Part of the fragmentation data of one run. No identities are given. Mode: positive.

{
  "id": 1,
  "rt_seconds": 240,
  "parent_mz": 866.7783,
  "mz": [394.029,412.047,412.226,413.137,414.113,720.367,720.583,721.382,722.381,848.542],
  "intensity": [7,21,7,19,7,100,15,68,26,6]
}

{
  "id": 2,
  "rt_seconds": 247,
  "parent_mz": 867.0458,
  "mz": [412.160,413.170,414.126,720.343,720.517,721.392,722.415,723.385,850.484,851.471],
  "intensity": [36,19,11,100,18,82,41,12,100,47]
}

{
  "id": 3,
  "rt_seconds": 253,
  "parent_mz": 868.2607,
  "mz": [414.156,720.415,722.373,723.355,724.424,850.500,850.715,851.471,852.516,866.451],
  "intensity": [8,5,21,18,6,100,7,55,12,46]
}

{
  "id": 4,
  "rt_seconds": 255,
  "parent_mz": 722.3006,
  "mz": [397.175,576.237,577.272,704.336,704.520,705.380,705.663,706.419,720.445],
  "intensity": [5,7,4,100,26,54,3,11,7]
}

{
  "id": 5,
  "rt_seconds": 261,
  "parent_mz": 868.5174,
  "mz": [396.165,704.371,705.300,721.385,722.387,850.498,851.492,852.600,866.471,866.659],
  "intensity": [4,3,4,4,5,9,5,4,100,16]
}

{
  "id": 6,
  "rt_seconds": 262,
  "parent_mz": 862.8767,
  "mz": [252.178,387.959,408.061,409.047,629.710,716.354,717.301,718.360,772.053,844.364],
  "intensity": [27,23,59,27,34,100,22,66,22,38]
}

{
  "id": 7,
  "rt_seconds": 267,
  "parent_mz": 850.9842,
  "mz": [396.166,397.192,704.384,704.585,705.358,705.561,706.448,849.464],
  "intensity": [22,10,100,6,67,6,17,4]
}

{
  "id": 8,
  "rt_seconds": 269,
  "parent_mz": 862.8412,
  "mz": [390.085,408.142,409.111,410.139,716.373,716.558,717.331,717.534,718.363,860.541],
  "intensity": [5,36,12,6,100,15,87,11,25,10]
}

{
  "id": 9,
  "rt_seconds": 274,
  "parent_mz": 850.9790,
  "mz": [364.146,378.074,396.168,397.129,704.393,704.691,705.396,705.600,706.376,707.410],
  "intensity": [5,5,18,22,100,5,88,6,29,5]
}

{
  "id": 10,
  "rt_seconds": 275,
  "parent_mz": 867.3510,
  "mz": [412.112,414.129,415.129,720.396,721.424,722.387,723.410,850.455,851.480,865.448],
  "intensity": [7,22,6,18,10,100,47,9,7,14]
}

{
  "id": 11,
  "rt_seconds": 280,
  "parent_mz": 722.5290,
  "mz": [396.169,398.190,414.149,415.139,576.269,576.498,577.244,578.269,720.363],
  "intensity": [4,4,43,10,100,7,46,11,9]
}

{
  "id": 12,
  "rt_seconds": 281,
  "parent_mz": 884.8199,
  "mz": [396.116,412.130,414.116,704.385,722.389,738.429,739.397,740.374,866.434,867.424],
  "intensity": [32,29,40,57,38,62,33,27,100,52]
}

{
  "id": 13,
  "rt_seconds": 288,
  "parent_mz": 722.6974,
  "mz": [378.179,396.090,398.132,414.113,415.125,576.247,577.283,578.335,704.382,705.408],
  "intensity": [17,13,10,55,12,100,51,9,75,35]
}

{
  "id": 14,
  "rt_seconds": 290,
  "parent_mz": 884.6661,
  "mz": [396.176,412.130,722.389,738.367,838.434,839.487,852.460,866.478,867.448,868.440],
  "intensity": [17,15,12,15,12,14,23,100,54,25]
}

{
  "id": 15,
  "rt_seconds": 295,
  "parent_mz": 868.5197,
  "mz": [396.183,398.169,414.184,706.404,721.480,722.405,723.401,850.556,866.531,866.741],
  "intensity": [4,6,5,5,5,23,10,5,100,23]
}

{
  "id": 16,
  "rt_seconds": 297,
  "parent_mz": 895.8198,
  "mz": [749.379,750.304,850.463,850.601,851.498,852.392,852.585,864.474,876.417,877.421],
  "intensity": [24,25,100,14,57,14,22,12,39,22]
}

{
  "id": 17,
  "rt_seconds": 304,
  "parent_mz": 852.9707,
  "mz": [380.199,398.133,399.175,399.329,400.065,400.389,706.422,706.781,707.387,708.454],
  "intensity": [4,43,15,4,3,4,100,3,86,28]
}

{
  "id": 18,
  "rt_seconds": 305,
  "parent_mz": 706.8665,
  "mz": [324.084,380.213,398.149,399.203,559.325,560.245,560.514,561.295,562.468,705.344],
  "intensity": [4,3,27,8,4,100,11,34,5,6]
}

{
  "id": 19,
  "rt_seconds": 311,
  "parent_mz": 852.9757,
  "mz": [380.137,398.166,399.208,560.260,706.437,706.676,707.416,708.413,709.520,850.542],
  "intensity": [4,30,12,4,100,6,84,22,5,10]
}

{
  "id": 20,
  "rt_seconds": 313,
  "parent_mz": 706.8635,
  "mz": [380.252,398.151,399.165,560.269,560.473,561.258,562.270,702.383,703.391,704.424],
  "intensity": [4,40,13,100,8,47,9,10,5,15]
}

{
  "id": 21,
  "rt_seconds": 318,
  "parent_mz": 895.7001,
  "mz": [398.155,706.438,707.435,748.428,749.402,750.453,764.414,834.504,835.480,836.486],
  "intensity": [38,55,54,80,52,32,30,74,100,33]
}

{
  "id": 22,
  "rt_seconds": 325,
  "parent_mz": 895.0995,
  "mz": [398.079,706.453,707.381,748.414,749.300,750.357,764.425,834.483,835.604,836.548],
  "intensity": [40,60,54,100,56,38,34,91,43,32]
}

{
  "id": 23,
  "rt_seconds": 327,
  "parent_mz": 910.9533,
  "mz": [398.132,722.308,748.391,749.366,750.465,751.451,764.403,765.450,850.468,851.444],
  "intensity": [49,30,80,51,100,55,57,59,57,75]
}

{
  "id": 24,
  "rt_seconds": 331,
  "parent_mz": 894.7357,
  "mz": [315.899,317.918,333.903,334.872,578.115,579.096,596.113,597.102,614.146,615.116],
  "intensity": [9,24,54,9,53,17,58,20,100,25]
}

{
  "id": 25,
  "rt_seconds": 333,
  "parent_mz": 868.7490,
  "mz": [708.416,722.411,836.381,837.457,839.524,850.486,851.455,851.637,852.488,866.473],
  "intensity": [7,16,63,23,6,100,39,8,15,20]
}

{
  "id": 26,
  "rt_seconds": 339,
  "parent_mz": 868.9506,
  "mz": [273.962,590.086,722.354,836.467,837.333,849.379,849.890,850.475,851.448,852.393],
  "intensity": [13,14,26,77,19,15,19,100,77,23]
}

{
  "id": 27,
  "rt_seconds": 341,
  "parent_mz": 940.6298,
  "mz": [596.137,614.130,615.112,660.087,660.279,661.078,892.615,893.599,894.367,895.271],
  "intensity": [5,19,7,22,3,6,5,7,100,45]
}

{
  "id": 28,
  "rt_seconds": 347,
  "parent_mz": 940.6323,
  "mz": [596.098,614.139,615.151,660.135,661.168,892.442,893.591,894.349,894.524,895.280],
  "intensity": [4,17,8,21,6,6,8,100,15,43]
}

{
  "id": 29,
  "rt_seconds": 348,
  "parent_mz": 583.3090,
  "mz": [280.990,302.989,303.969,320.772,323.010,323.961,440.115,440.323,456.070,525.028],
  "intensity": [4,100,10,5,4,4,14,6,5,4]
}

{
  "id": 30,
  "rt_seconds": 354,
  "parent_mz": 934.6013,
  "mz": [315.918,331.921,332.899,592.104,609.275,610.099,611.099,656.117,657.023,888.173],
  "intensity": [16,26,5,7,6,100,24,27,7,6]
}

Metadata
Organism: Fungi
Acquired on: amaZon X
Preparation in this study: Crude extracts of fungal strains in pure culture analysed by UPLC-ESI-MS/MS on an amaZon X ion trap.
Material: crude extract of pure fungal culture
Method: UPLC-ESI-MS/MS, amaZon X
Setting: root endosphere isolate
Title: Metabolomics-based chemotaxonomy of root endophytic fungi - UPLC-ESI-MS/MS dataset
